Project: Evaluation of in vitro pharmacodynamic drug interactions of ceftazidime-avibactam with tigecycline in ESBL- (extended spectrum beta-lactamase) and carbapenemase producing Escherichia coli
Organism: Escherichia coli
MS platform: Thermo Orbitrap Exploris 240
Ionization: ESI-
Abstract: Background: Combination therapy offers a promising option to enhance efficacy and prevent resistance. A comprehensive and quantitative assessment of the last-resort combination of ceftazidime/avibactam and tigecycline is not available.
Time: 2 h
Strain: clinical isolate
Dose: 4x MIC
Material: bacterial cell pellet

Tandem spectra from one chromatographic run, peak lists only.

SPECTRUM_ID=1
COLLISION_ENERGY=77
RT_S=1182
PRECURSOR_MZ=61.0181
peak_mz|Abund
60.9932|0.02
61.0182|1.00

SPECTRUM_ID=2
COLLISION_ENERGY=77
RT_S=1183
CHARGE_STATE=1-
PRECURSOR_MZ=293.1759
peak_mz|Abund
71.0142|0.05
79.9575|0.03
96.9603|0.08
192.1160|0.07
193.1607|0.03
220.1472|0.50
221.1549|1.00
236.1056|0.57
274.8821|0.03
293.1791|0.08

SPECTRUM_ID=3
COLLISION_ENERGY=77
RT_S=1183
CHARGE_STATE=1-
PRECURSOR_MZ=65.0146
peak_mz|Abund
64.0069|0.02
65.0146|1.00

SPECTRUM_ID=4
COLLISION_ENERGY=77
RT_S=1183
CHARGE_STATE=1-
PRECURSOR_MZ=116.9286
peak_mz|Abund
90.0099|0.02
99.9260|0.38
116.9287|1.00

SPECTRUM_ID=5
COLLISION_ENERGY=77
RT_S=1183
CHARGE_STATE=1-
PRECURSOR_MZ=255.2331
peak_mz|Abund
63.0947|0.01
255.2332|1.00

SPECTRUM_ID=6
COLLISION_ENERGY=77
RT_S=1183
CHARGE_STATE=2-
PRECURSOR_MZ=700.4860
peak_mz|Abund
152.9960|0.17
253.2170|0.67
255.2336|0.41
256.2378|0.06
267.2334|0.08
281.2482|1.00
282.2521|0.08
325.9671|0.05
417.2448|0.05
973.2026|0.05

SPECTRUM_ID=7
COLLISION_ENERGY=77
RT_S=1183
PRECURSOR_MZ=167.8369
peak_mz|Abund
62.9910|0.05
72.0004|0.05
132.8680|1.00
167.8370|0.14

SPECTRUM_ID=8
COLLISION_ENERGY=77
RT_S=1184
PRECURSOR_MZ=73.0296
peak_mz|Abund
58.1995|0.02
73.0296|1.00

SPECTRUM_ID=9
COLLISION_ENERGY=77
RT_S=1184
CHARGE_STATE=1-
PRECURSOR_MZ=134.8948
peak_mz|Abund
99.9262|0.11
134.8949|1.00

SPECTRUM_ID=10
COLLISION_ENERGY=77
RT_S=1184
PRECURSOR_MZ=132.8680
peak_mz|Abund
41.0147|0.14
53.9630|0.05
65.0147|0.16
132.8682|1.00

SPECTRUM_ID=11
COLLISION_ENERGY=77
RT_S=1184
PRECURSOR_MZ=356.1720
peak_mz|Abund
116.7659|0.88
152.6729|0.92
212.4308|0.95
222.6828|1.00

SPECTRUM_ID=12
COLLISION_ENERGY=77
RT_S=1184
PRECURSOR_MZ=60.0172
peak_mz|Abund
59.9855|0.01
60.0173|1.00

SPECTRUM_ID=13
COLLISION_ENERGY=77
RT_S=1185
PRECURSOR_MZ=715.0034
peak_mz|Abund
78.9593|0.29
147.0196|0.05
152.9966|0.14
196.0402|0.04
253.2174|0.50
254.2209|0.10
255.2330|0.31
267.2327|0.06
281.2488|1.00
282.2523|0.12

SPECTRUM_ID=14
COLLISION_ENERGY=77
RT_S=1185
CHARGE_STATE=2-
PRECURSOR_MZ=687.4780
peak_mz|Abund
152.9826|0.04
152.9960|0.24
227.2018|0.04
253.2174|0.75
254.2215|0.13
255.2330|1.00
256.2380|0.08
281.2484|0.74
282.2540|0.11
391.2279|0.09

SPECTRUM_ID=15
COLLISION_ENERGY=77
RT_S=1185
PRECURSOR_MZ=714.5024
peak_mz|Abund
78.9592|0.29
89.9228|0.04
140.0119|0.04
152.9963|0.11
253.2172|0.50
255.2331|0.23
267.2325|0.06
281.2487|1.00
282.2524|0.10
672.7950|0.03

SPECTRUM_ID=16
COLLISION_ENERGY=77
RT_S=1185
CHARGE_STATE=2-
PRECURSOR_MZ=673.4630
peak_mz|Abund
152.9959|0.16
253.2170|1.00
255.2330|0.87
258.0163|0.09
281.2492|0.14
410.7485|0.10
508.2810|0.11
600.4188|0.11
809.4936|0.10

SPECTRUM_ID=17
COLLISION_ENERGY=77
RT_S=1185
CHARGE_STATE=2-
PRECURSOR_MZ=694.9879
peak_mz|Abund
152.9960|0.31
253.2175|0.22
255.2328|1.00
256.2369|0.15
267.2335|0.42
269.2496|0.14
281.2477|0.38
282.2499|0.14
307.7178|0.13
417.2323|0.14

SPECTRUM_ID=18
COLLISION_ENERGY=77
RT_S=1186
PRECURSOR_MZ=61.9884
peak_mz|Abund
45.9935|0.08
61.9885|1.00

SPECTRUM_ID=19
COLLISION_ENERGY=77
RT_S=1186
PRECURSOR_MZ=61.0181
peak_mz|Abund
60.9930|0.02
61.0181|1.00

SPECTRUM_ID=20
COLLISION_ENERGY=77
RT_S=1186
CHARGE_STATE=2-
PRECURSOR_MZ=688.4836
peak_mz|Abund
152.9962|0.06
196.0384|0.03
253.2175|1.00
254.2209|0.07
255.2329|0.58
256.2361|0.08
281.2486|0.17
282.2526|0.06
452.2757|0.03
688.4902|0.03

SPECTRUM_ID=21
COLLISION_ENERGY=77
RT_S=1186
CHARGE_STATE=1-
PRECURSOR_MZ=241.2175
peak_mz|Abund
58.4822|0.17
241.2171|1.00

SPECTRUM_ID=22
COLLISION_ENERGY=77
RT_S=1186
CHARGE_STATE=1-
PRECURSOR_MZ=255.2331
peak_mz|Abund
255.2332|1.00

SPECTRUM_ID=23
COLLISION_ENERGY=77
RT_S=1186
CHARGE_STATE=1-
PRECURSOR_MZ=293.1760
peak_mz|Abund
71.0140|0.07
79.9577|0.02
96.9604|0.09
192.1162|0.06
220.1471|0.54
221.1548|1.00
236.1056|0.60
274.8816|0.04
293.1778|0.07

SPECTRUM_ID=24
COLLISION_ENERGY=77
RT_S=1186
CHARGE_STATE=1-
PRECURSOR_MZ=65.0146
peak_mz|Abund
64.0068|0.07
65.0146|1.00

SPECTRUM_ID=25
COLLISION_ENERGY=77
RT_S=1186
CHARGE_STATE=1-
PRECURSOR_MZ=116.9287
peak_mz|Abund
67.0880|0.01
80.0794|0.01
99.9260|0.33
116.9287|1.00

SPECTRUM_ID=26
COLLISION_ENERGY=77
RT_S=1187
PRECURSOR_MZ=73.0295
peak_mz|Abund
73.0296|1.00

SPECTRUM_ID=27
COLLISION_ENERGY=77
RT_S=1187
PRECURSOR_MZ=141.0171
peak_mz|Abund
47.0519|0.03
59.0139|1.00
113.0709|0.03

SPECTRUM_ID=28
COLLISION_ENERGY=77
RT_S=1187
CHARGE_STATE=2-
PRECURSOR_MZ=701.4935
peak_mz|Abund
152.9826|0.06
152.9952|0.23
253.2165|0.24
254.2206|0.06
255.2331|0.77
256.2379|0.07
267.2333|0.09
281.2485|1.00
282.2520|0.21
391.2284|0.07

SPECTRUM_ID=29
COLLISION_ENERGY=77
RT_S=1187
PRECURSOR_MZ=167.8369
peak_mz|Abund
73.0508|0.04
73.3095|0.04
77.7736|0.04
86.7921|0.05
132.8681|1.00
167.8376|0.15

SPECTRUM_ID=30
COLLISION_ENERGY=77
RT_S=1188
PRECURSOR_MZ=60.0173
peak_mz|Abund
59.9855|0.01
60.0173|1.00

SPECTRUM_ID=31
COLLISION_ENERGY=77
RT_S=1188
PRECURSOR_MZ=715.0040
peak_mz|Abund
78.9590|0.28
152.9962|0.21
253.2169|0.44
254.2208|0.09
255.2339|0.28
281.2486|1.00
282.2523|0.18
349.3708|0.04

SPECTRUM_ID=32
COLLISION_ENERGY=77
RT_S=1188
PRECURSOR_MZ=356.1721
peak_mz|Abund
58.9981|1.00
65.1224|0.99
163.7018|0.95

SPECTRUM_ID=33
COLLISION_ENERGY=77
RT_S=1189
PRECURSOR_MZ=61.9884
peak_mz|Abund
45.9935|0.08
61.9885|1.00

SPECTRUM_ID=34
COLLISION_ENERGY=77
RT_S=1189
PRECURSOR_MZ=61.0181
peak_mz|Abund
60.9933|0.02
61.0182|1.00

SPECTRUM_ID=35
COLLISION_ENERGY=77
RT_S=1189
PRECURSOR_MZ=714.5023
peak_mz|Abund
78.9593|0.21
152.9957|0.11
253.2172|0.58
255.2334|0.22
267.2328|0.07
281.2489|1.00
281.2890|0.05
282.2516|0.10

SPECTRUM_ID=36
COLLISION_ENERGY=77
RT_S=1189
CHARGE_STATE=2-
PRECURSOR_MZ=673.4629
peak_mz|Abund
152.9964|0.24
178.6805|0.08
253.2169|1.00
255.2330|0.90
281.2509|0.17
281.7893|0.10
323.8089|0.09
711.8480|0.10
866.5052|0.09
1001.1195|0.11

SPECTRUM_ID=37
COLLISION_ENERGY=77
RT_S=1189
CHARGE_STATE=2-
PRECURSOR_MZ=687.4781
peak_mz|Abund
152.9963|0.28
227.2030|0.06
253.2174|0.65
254.2209|0.12
255.2330|1.00
256.2367|0.10
267.2328|0.04
281.2485|0.65
282.2516|0.08
391.2264|0.10

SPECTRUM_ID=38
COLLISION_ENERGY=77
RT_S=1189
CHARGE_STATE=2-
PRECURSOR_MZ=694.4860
peak_mz|Abund
152.9967|0.18
221.8208|0.13
225.5960|0.10
253.2179|0.26
255.2328|1.00
267.2325|0.36
281.2477|0.61
546.5071|0.12
752.7869|0.10

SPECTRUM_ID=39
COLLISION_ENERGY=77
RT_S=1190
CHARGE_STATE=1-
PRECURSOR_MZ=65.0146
peak_mz|Abund
47.6736|0.01
65.0146|1.00

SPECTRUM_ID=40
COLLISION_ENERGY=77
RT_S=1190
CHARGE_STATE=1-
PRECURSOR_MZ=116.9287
peak_mz|Abund
41.5223|0.01
47.6052|0.01
55.2400|0.01
97.3793|0.01
99.9259|0.37
116.9287|1.00

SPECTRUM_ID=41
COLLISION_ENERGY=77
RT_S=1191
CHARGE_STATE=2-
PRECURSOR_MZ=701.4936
peak_mz|Abund
152.9957|0.19
253.2168|0.22
254.2203|0.10
255.2330|0.72
256.2359|0.09
267.2304|0.04
281.2485|1.00
282.2515|0.17
391.2250|0.05
1319.9982|0.04

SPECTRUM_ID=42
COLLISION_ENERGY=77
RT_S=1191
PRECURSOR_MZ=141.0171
peak_mz|Abund
44.0790|0.04
47.2029|0.03
48.4978|0.04
53.8465|0.03
59.0139|1.00
61.9408|0.03
128.2117|0.03

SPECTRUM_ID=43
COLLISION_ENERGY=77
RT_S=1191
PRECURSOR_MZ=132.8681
peak_mz|Abund
65.0147|0.13
106.0414|0.08
132.8681|1.00

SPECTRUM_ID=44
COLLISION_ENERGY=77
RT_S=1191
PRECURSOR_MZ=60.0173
peak_mz|Abund
59.9855|0.01
60.0173|1.00

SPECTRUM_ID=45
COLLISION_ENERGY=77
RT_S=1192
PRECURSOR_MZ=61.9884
peak_mz|Abund
45.9935|0.06
61.9885|1.00

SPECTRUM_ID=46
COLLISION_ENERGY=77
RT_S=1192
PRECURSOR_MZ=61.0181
peak_mz|Abund
60.9931|0.02
61.0181|1.00

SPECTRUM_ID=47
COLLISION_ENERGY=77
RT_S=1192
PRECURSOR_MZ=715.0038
peak_mz|Abund
78.9590|0.24
152.9960|0.12
253.2176|0.37
254.2209|0.07
255.2319|0.19
267.2354|0.06
281.2484|1.00
282.2534|0.18
414.3554|0.04
425.1584|0.03

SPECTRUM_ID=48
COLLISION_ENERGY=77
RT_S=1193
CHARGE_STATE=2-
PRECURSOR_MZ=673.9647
peak_mz|Abund
152.9960|0.30
227.2018|0.17
253.2171|0.94
254.2211|0.19
255.2332|1.00
256.2357|0.15
260.8168|0.09
281.2482|0.21

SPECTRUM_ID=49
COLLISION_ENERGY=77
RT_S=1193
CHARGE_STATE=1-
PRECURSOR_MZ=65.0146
peak_mz|Abund
64.0069|0.03
65.0146|1.00

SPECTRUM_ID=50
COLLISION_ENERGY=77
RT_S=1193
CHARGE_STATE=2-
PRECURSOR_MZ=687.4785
peak_mz|Abund
152.9955|0.18
227.2006|0.05
253.2174|0.76
254.2220|0.12
255.2331|1.00
256.2352|0.11
281.2481|0.60
282.2509|0.06
391.2279|0.08
999.7460|0.04

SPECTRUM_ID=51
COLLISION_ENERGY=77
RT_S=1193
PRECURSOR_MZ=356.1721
peak_mz|Abund
50.2536|0.76
61.9887|1.00
206.3495|0.83
308.5250|0.80
324.0952|0.69

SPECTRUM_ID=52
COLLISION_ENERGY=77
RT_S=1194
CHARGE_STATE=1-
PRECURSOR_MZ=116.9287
peak_mz|Abund
41.7962|0.01
74.6094|0.01
79.0673|0.01
85.3603|0.01
99.9260|0.34
105.5514|0.01
110.5151|0.01
116.9287|1.00

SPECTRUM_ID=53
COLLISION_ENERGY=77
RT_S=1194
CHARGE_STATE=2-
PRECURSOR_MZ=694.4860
peak_mz|Abund
187.9723|0.18
243.4709|0.22
253.2158|0.18
255.2331|1.00
256.2376|0.29
267.2337|0.62
281.2478|1.00

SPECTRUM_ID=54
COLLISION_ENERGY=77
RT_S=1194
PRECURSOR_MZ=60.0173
peak_mz|Abund
59.9855|0.02
60.0173|1.00

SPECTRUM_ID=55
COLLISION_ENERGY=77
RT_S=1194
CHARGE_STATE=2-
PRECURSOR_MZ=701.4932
peak_mz|Abund
152.9953|0.28
160.7823|0.04
253.2176|0.32
254.2201|0.10
255.2329|0.78
256.2367|0.09
281.2484|1.00
282.2521|0.18
417.2438|0.05
606.8566|0.05

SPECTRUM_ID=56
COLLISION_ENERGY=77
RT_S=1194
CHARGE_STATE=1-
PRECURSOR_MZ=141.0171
peak_mz|Abund
41.9962|0.03
42.4883|0.03
45.2424|0.03
45.7055|0.03
59.0139|1.00
115.7182|0.04

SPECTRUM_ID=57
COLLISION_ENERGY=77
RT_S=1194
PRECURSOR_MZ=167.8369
peak_mz|Abund
43.1534|0.04
47.1419|0.05
58.8131|0.05
67.2086|0.05
70.4109|0.04
82.7460|0.04
86.9789|0.04
120.4924|0.05
132.8680|1.00
167.8371|0.11

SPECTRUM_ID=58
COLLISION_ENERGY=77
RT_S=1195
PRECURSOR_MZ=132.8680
peak_mz|Abund
65.0148|0.19
106.0411|0.05
132.8680|1.00

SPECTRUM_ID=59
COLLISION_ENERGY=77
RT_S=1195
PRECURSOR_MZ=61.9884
peak_mz|Abund
45.9935|0.06
61.9885|1.00

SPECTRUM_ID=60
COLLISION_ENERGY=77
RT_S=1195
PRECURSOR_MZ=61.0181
peak_mz|Abund
60.9932|0.02
61.0182|1.00

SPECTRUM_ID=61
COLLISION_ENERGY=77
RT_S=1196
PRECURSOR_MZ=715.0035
peak_mz|Abund
76.9301|0.04
78.9592|0.27
152.9964|0.11
253.2172|0.50
254.2215|0.05
255.2336|0.24
281.2488|1.00
282.2510|0.19
361.0522|0.04

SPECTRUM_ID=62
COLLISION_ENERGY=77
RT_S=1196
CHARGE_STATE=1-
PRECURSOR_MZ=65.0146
peak_mz|Abund
45.9387|0.01
65.0146|1.00

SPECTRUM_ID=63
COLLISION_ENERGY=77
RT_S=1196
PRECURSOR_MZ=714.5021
peak_mz|Abund
78.9591|0.29
152.9962|0.15
253.2174|0.69
255.2323|0.19
257.8969|0.04
267.2318|0.08
281.2489|1.00
281.2880|0.04
282.2525|0.08
426.4450|0.04

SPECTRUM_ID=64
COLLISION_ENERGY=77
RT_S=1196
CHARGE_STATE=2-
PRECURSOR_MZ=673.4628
peak_mz|Abund
159.7908|0.12
227.2028|0.18
253.2174|1.00
255.2322|0.83
263.7853|0.13
281.2503|0.15
440.6485|0.10
547.1488|0.12

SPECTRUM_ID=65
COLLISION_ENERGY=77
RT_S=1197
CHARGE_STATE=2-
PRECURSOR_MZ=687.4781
peak_mz|Abund
152.9966|0.23
253.2172|0.77
254.2210|0.13
255.2329|1.00
256.2378|0.12
267.2339|0.05
281.2485|0.71
282.2532|0.09
391.2260|0.08
1074.0040|0.05

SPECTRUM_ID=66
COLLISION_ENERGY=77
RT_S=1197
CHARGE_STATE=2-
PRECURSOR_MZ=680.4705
peak_mz|Abund
179.9892|0.21
197.9012|0.23
253.2183|0.77
255.2331|1.00
267.2329|0.57
432.7300|0.23
577.9228|0.27
769.6654|0.26

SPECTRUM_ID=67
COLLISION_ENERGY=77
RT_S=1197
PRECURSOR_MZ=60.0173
peak_mz|Abund
59.0140|0.01
59.9855|0.01
60.0173|1.00

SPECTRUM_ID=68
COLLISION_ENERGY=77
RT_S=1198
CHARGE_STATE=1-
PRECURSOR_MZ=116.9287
peak_mz|Abund
90.0098|0.05
99.9259|0.39
116.9287|1.00

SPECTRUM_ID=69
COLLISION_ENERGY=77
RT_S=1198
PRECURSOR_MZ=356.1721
peak_mz|Abund
63.7723|1.00
83.1658|0.88
110.9315|0.95
135.9052|0.90
258.2460|0.86
326.5880|0.85

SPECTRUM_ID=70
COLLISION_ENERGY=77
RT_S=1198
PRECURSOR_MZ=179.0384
peak_mz|Abund
75.8658|0.95
124.0805|1.00
159.2908|0.90

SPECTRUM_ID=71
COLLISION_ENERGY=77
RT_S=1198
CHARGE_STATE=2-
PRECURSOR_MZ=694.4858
peak_mz|Abund
152.9961|0.30
253.2179|0.28
255.2335|1.00
267.2337|0.40
281.2484|0.74
318.5237|0.13
552.3488|0.16
578.5021|0.14
1130.2767|0.16
1238.6118|0.18

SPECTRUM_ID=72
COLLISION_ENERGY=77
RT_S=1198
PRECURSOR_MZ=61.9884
peak_mz|Abund
45.9935|0.06
61.9885|1.00

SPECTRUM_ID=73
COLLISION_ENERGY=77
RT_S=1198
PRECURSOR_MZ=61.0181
peak_mz|Abund
60.9932|0.02
61.0182|1.00

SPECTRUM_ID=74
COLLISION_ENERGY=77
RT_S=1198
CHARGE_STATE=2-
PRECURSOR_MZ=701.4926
peak_mz|Abund
152.9955|0.24
253.2178|0.28
254.2209|0.12
255.2329|0.73
256.2365|0.09
267.2309|0.07
281.2488|1.00
281.2885|0.05
282.2516|0.23
391.2275|0.07

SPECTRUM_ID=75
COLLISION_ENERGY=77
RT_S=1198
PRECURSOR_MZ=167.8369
peak_mz|Abund
75.5124|0.05
88.7809|0.06
132.5326|0.05
132.8681|1.00
167.8372|0.15

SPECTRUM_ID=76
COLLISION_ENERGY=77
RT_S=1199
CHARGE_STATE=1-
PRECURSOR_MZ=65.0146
peak_mz|Abund
51.9628|0.01
65.0146|1.00
